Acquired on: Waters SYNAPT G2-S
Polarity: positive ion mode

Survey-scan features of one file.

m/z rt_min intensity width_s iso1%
1131.251 2.26 4.6e2 9 -
242.277 2.26 4.4e2 5 -
463.092 2.27 3.7e2 2 -
1171.277 2.27 4.7e2 5 -
951.236 2.27 4.5e2 10 -
119.014 2.27 4.4e2 8 -
688.170 2.27 5.9e2 3 -
836.197 2.27 5.2e2 4 39
263.097 2.28 6.6e2 3 -
129.035 2.28 5.2e2 12 -
163.038 2.28 3.8e2 3 -
950.240 2.28 8.1e2 5 -
1024.255 2.28 8.1e2 2 -
1170.281 2.28 3.6e2 1 -
876.223 2.29 6.9e2 11 -
538.144 2.31 5.5e2 1 -
801.201 2.31 3.9e2 3 -
799.215 2.32 6.6e2 7 -
1171.287 2.32 5.5e2 3 -
191.069 2.33 7.8e2 3 -
1130.263 2.33 6.8e2 7 -
253.025 2.33 5.2e2 2 -
103.020 2.33 4.0e2 3 -
129.035 2.33 5.2e2 6 -
411.094 2.33 4.3e2 3 -
334.326 2.34 8.7e2 19 -
613.150 2.34 4.9e2 6 -
1023.240 2.37 4.5e2 5 -
538.145 2.37 4.0e2 5 -
688.167 2.43 5.1e2 12 -
487.487 2.43 4.8e2 11 -
1128.269 2.44 5.4e2 5 -
230.097 2.44 4.7e2 5 -
1095.277 2.45 6.3e2 2 -
253.026 2.45 4.6e2 5 -
237.018 2.45 5.5e2 3 -
427.061 2.45 3.6e2 8 -
242.277 2.46 4.1e2 7 -
710.176 2.46 3.8e2 3 -
230.243 2.46 3.6e2 3 -
258.271 2.47 3.9e2 6 -
1129.261 2.48 6.0e2 6 -
230.241 2.48 5.0e2 7 -
1170.288 2.48 4.3e2 10 -
98.974 2.49 6.0e2 11 -
263.097 2.49 4.5e2 4 -
1098.283 2.49 4.3e2 2 -
550.604 2.49 3.9e2 5 -
801.199 2.49 3.7e2 5 -
1023.266 2.49 8.0e2 1 86
236.988 2.49 4.7e2 12 -
308.981 2.49 4.5e2 1 -
951.239 2.50 4.8e2 5 -
279.127 2.50 4.1e2 5 -
762.182 2.50 6.4e2 7 -
336.087 2.50 5.8e2 11 -
751.197 2.50 4.3e2 7 -
515.517 2.51 7.5e2 8 -
836.197 2.51 6.3e2 3 -
129.035 2.51 4.9e2 3 -
237.050 2.51 4.8e2 3 -
1058.254 2.51 4.1e2 3 -
463.087 2.51 3.9e2 4 -
252.025 2.51 3.8e2 3 -
265.042 2.53 6.2e2 3 -
252.028 2.53 6.8e2 7 -
459.456 2.53 6.7e2 7 -
230.099 2.53 3.9e2 6 -
411.095 2.53 3.8e2 7 -
538.140 2.54 6.2e2 7 -
984.235 2.54 4.2e2 7 -
237.054 2.54 3.7e2 2 -
876.225 2.54 6.3e2 4 54
1095.269 2.55 8.0e2 8 -
447.114 2.55 3.6e2 7 -
1024.248 2.55 7.9e2 2 60
152.115 2.55 3.7e2 5 -
284.321 2.55 7.9e2 9 -
133.029 2.55 5.1e2 10 -
950.247 2.56 6.3e2 2 -
268.254 2.56 4.3e2 1 -
1056.253 2.56 7.4e2 3 64
950.234 2.56 6.2e2 5 -
263.095 2.57 4.4e2 3 -
311.104 2.57 3.7e2 3 -
301.275 2.57 6.1e2 2 -
372.296 2.57 4.3e2 2 -
423.225 2.57 3.8e2 3 -
400.218 2.60 4.8e2 4 -
1024.267 2.65 3.8e2 3 -
984.231 2.65 4.6e2 2 -
237.050 2.65 3.7e2 1 -
947.252 2.66 5.2e2 1 -
237.018 2.66 6.5e2 4 -
1169.282 2.66 4.1e2 1 -
261.051 2.67 6.7e2 1 -
1055.237 2.67 6.1e2 2 -
263.097 2.67 5.4e2 10 -
1129.275 2.67 3.7e2 2 -
1128.254 2.67 6.2e2 2 54
98.974 2.68 7.4e2 9 -
536.145 2.68 4.8e2 1 -
1099.260 2.68 4.1e2 9 -
873.214 2.68 4.0e2 2 -
686.176 2.68 6.7e2 3 -
1024.243 2.69 5.4e2 1 79
361.080 2.69 3.6e2 2 28
1130.245 2.69 4.4e2 3 -
349.099 2.69 5.5e2 1 -
279.128 2.69 3.9e2 8 -
875.225 2.70 6.8e2 4 -
1021.264 2.70 8.5e2 1 -
799.213 2.71 4.7e2 3 -
161.043 2.71 5.1e2 2 -
240.260 2.71 4.5e2 2 -
1058.247 2.72 5.8e2 4 39
611.166 2.72 4.4e2 1 -
1131.256 2.73 5.8e2 4 -
949.251 2.73 5.2e2 7 -
983.238 2.73 4.6e2 4 -
1096.257 2.73 5.4e2 3 90
1131.247 2.74 4.0e2 3 -
71.050 2.74 5.0e2 4 -
801.204 2.74 3.9e2 6 -
950.248 2.74 3.8e2 3 -
515.518 2.74 3.7e2 2 -
1022.244 2.76 6.1e2 2 -
1023.266 2.78 8.3e2 2 -
1128.266 2.78 7.8e2 3 -
1097.288 2.78 3.9e2 2 -
1132.257 2.79 6.0e2 14 -
1172.269 2.79 3.7e2 4 -
152.116 2.79 3.9e2 1 -
875.219 2.80 6.1e2 2 -
361.083 2.80 3.6e2 3 -
834.187 2.82 5.8e2 2 -
877.225 2.83 4.0e2 9 -
1133.265 2.83 3.7e2 4 -
1098.270 2.86 8.1e2 11 -
614.150 2.87 3.8e2 4 -
799.209 2.87 8.6e2 12 -
909.220 2.87 8.6e2 8 -
613.153 2.87 5.2e2 5 -
1058.243 2.88 6.9e2 4 -
240.260 2.88 6.7e2 2 -
984.225 2.88 6.4e2 2 -
801.211 2.88 6.0e2 6 -
876.225 2.88 5.4e2 11 -
308.980 2.88 4.1e2 11 -
182.186 2.88 4.0e2 2 -
119.014 2.89 4.7e2 7 -
1173.287 2.89 4.4e2 2 -
447.117 2.89 3.8e2 2 -
1024.249 2.89 7.2e2 2 51
835.209 2.89 5.5e2 5 -
104.999 2.89 4.0e2 3 -
253.026 2.94 4.7e2 8 -
236.988 2.95 3.9e2 10 -
1097.253 2.95 4.7e2 4 -
951.235 2.95 4.3e2 17 -
459.454 2.96 5.3e2 6 -
1169.275 2.96 4.3e2 1 -
800.208 2.96 7.2e2 4 -
983.217 2.96 6.1e2 4 -
1024.254 2.97 8.1e2 17 -
910.215 2.97 4.7e2 3 -
551.606 2.97 4.2e2 2 -
1169.285 2.98 7.6e2 8 -
71.049 2.99 4.3e2 2 -
263.098 2.99 6.4e2 6 -
837.200 2.99 3.7e2 13 -
237.051 3.00 5.8e2 20 -
252.029 3.00 5.4e2 19 -
487.486 3.00 5.0e2 6 -
326.364 3.00 3.8e2 2 -
1097.275 3.00 8.1e2 3 -
230.241 3.00 5.1e2 3 -
800.210 3.01 6.6e2 7 -
761.174 3.01 6.6e2 3 -
1099.268 3.01 6.0e2 2 -
214.247 3.01 6.9e2 15 -
538.140 3.01 5.9e2 5 -
242.276 3.01 4.2e2 4 -
876.219 3.01 7.2e2 2 -
1058.244 3.02 6.2e2 9 -
1025.253 3.02 4.4e2 4 -
1021.244 3.02 8.6e2 1 -
836.196 3.02 6.5e2 2 -
336.087 3.02 8.2e2 8 -
1172.286 3.02 7.5e2 6 -
253.025 3.03 6.5e2 12 -
230.098 3.04 6.0e2 10 -
237.018 3.04 5.2e2 8 -
1129.275 3.04 4.4e2 6 -
107.015 3.04 4.1e2 5 -
93.000 3.04 5.8e2 6 -
1170.271 3.05 3.8e2 5 -
129.034 3.06 5.5e2 6 -
1172.297 3.06 4.6e2 7 -
710.175 3.11 4.9e2 12 -
1169.274 3.14 5.9e2 6 -
253.024 3.14 5.2e2 5 -
1024.252 3.16 6.6e2 3 74
836.193 3.16 6.0e2 3 -
98.974 3.16 4.8e2 2 -
1129.250 3.16 5.7e2 2 -
103.019 3.16 4.9e2 2 -
687.180 3.16 4.7e2 2 -
362.355 3.16 4.0e2 1 -
355.055 3.16 3.9e2 2 37
688.171 3.17 4.5e2 3 -
538.143 3.17 4.6e2 8 -
836.209 3.17 3.8e2 10 -
950.257 3.17 3.7e2 4 -
1057.261 3.17 5.4e2 3 -
910.213 3.17 5.4e2 10 64
688.163 3.17 4.6e2 4 -
1131.275 3.17 3.6e2 1 -
1171.293 3.18 6.1e2 4 -
253.028 3.18 4.1e2 3 -
984.216 3.19 4.6e2 2 -
983.220 3.21 8.2e2 3 -
950.238 3.21 8.6e2 3 -
1058.251 3.21 4.6e2 3 -
459.456 3.23 5.2e2 16 28
237.057 3.23 3.8e2 2 -
982.242 3.24 6.5e2 5 -
1172.285 3.25 6.7e2 3 -
129.035 3.25 4.4e2 9 -
447.115 3.25 4.3e2 4 -
876.213 3.25 3.9e2 2 -
951.238 3.25 5.0e2 8 -
141.034 3.25 7.5e2 12 -
984.239 3.25 5.2e2 2 -
161.041 3.26 7.0e2 2 -
1056.232 3.26 5.0e2 3 -
113.004 3.26 4.7e2 4 -
242.277 3.26 4.2e2 18 -
751.200 3.26 3.7e2 2 58
1169.285 3.26 8.3e2 30 -
1132.248 3.26 3.7e2 7 43
362.354 3.26 3.7e2 4 -
537.146 3.28 5.1e2 6 -
261.053 3.35 8.0e2 4 -
349.102 3.35 3.9e2 11 -
253.025 3.35 6.9e2 11 -
411.095 3.35 5.2e2 5 -
1172.285 3.36 7.0e2 5 64
308.982 3.37 4.9e2 20 -
909.205 3.38 5.8e2 3 -
688.169 3.38 5.8e2 4 -
837.197 3.38 4.0e2 2 -
688.159 3.39 4.2e2 1 -
447.113 3.40 4.9e2 18 -
336.085 3.40 4.8e2 6 -
1131.271 3.41 4.8e2 1 -
237.051 3.41 7.0e2 5 -
761.168 3.41 4.0e2 3 -
950.236 3.42 8.2e2 7 58
236.988 3.42 6.5e2 6 -
1058.239 3.42 5.2e2 6 -
1169.299 3.42 4.7e2 2 -
538.145 3.43 6.3e2 3 -
836.198 3.43 5.5e2 8 -
487.486 3.43 5.0e2 8 -
324.955 3.43 4.6e2 2 -
1170.276 3.43 8.1e2 2 -
346.166 3.43 7.9e2 9 -
688.167 3.43 6.5e2 4 -
751.198 3.43 5.3e2 8 -
1058.254 3.46 4.0e2 6 -
265.042 3.47 7.7e2 17 -
463.088 3.47 7.3e2 11 -
613.154 3.47 7.1e2 2 -
951.237 3.47 5.9e2 6 -
802.205 3.47 4.2e2 5 -
240.261 3.49 7.1e2 11 -
836.206 3.49 4.8e2 4 -
1099.277 3.49 4.3e2 7 -
835.187 3.49 6.5e2 3 -
281.042 3.49 4.4e2 7 -
459.460 3.49 5.1e2 3 -
112.894 3.49 5.1e2 10 -
763.180 3.49 4.4e2 2 -
355.057 3.49 4.2e2 10 -
1131.271 3.50 4.7e2 1 -
152.115 3.51 4.5e2 4 -
877.224 3.52 4.3e2 7 -
710.172 3.52 4.3e2 2 -
1099.263 3.52 5.0e2 10 -
1055.230 3.52 4.3e2 5 -
336.090 3.52 4.2e2 10 -
801.209 3.53 7.8e2 12 -
762.177 3.53 5.3e2 5 -
346.169 3.53 5.3e2 4 -
384.908 3.53 4.8e2 7 -
1057.228 3.53 3.7e2 4 -
613.154 3.56 8.0e2 7 -
1128.271 3.56 6.7e2 4 -
836.188 3.56 4.1e2 4 -
129.034 3.58 5.6e2 1 -
801.199 3.58 5.1e2 2 -
1025.252 3.58 4.9e2 1 -
1170.280 3.59 7.7e2 5 -
1096.263 3.59 6.8e2 6 -
253.026 3.59 6.3e2 7 -
427.065 3.59 4.9e2 5 -
1172.298 3.59 3.9e2 8 -
688.160 3.59 4.1e2 2 -
910.207 3.60 5.3e2 6 40
550.602 3.60 4.5e2 2 -
1098.281 3.64 5.7e2 5 76
240.262 3.64 5.9e2 4 -
687.177 3.64 6.2e2 3 -
161.040 3.64 5.6e2 5 -
1098.267 3.65 8.3e2 5 53
613.161 3.66 4.6e2 4 -
349.101 3.66 4.8e2 14 -
614.157 3.66 4.0e2 3 -
237.050 3.68 5.5e2 6 -
1171.283 3.69 7.8e2 7 -
688.168 3.69 7.1e2 4 -
836.204 3.69 4.8e2 4 -
877.222 3.69 4.4e2 3 32
874.214 3.69 6.5e2 3 -
230.098 3.69 5.2e2 2 -
515.516 3.69 8.6e2 7 -
910.208 3.69 4.7e2 4 -
984.236 3.69 4.6e2 3 -
487.485 3.70 4.5e2 2 -
802.207 3.70 4.5e2 16 -
237.055 3.71 4.7e2 4 -
613.152 3.71 5.7e2 3 -
112.894 3.71 5.3e2 4 -
1172.278 3.71 5.9e2 6 -
1170.299 3.71 4.7e2 3 -
258.271 3.71 4.5e2 6 -
550.604 3.72 5.5e2 14 -
876.232 3.72 6.1e2 4 -
951.247 3.72 4.7e2 2 -
107.015 3.72 3.8e2 1 -
237.051 3.73 5.7e2 7 -
1172.283 3.73 7.0e2 8 -
240.261 3.73 6.8e2 14 -
835.187 3.74 7.1e2 3 -
951.238 3.74 5.5e2 5 -
688.170 3.76 5.1e2 5 -
133.029 3.76 4.3e2 5 -
1173.288 3.76 6.0e2 4 -
910.200 3.76 3.6e2 8 -
1132.252 3.76 5.0e2 5 -
1169.296 3.76 3.6e2 6 -
1025.249 3.79 4.5e2 6 -
836.207 3.82 3.7e2 4 -
1096.286 3.82 6.5e2 3 -
909.225 3.82 5.5e2 5 -
1128.245 3.86 4.8e2 1 -
308.983 3.86 4.3e2 8 -
984.227 3.86 6.7e2 9 -
1097.277 3.86 6.2e2 3 -
1171.287 3.87 7.2e2 11 -
550.607 3.87 4.9e2 1 -
129.034 3.88 5.2e2 7 -
487.486 3.88 4.9e2 3 -
1171.294 3.88 4.7e2 2 -
1132.260 3.88 6.0e2 6 -
152.115 3.88 4.6e2 2 -
1025.262 3.88 4.1e2 3 -
129.036 3.88 4.0e2 3 -
242.277 3.89 4.9e2 5 -
910.215 3.89 6.8e2 2 47
688.163 3.89 5.7e2 7 -
237.057 3.89 5.6e2 8 -
876.216 3.89 4.5e2 1 -
1024.256 3.89 8.0e2 5 -
237.048 3.89 4.3e2 2 -
71.049 3.89 4.0e2 6 -
836.203 3.90 6.6e2 2 -
349.098 3.91 5.2e2 3 -
96.921 3.91 3.9e2 2 -
361.080 3.91 3.8e2 8 -
361.084 3.92 3.8e2 3 -
240.225 3.92 4.0e2 8 -
1132.247 3.92 3.7e2 3 -
336.088 3.93 6.0e2 21 -
687.179 3.93 5.9e2 2 -
141.034 3.93 7.3e2 22 -
341.005 3.93 4.1e2 1 -
297.137 3.93 3.8e2 6 -
1096.280 3.95 6.6e2 4 -
1131.272 3.95 3.6e2 1 63
613.162 3.96 4.7e2 6 -
459.458 3.96 4.5e2 7 -
355.057 3.96 3.9e2 9 -
252.029 3.99 7.9e2 8 -
250.071 3.99 4.9e2 9 -
1129.244 3.99 4.2e2 6 -
455.099 3.99 3.7e2 14 -
710.176 3.99 5.0e2 10 -
836.196 4.02 5.8e2 18 -
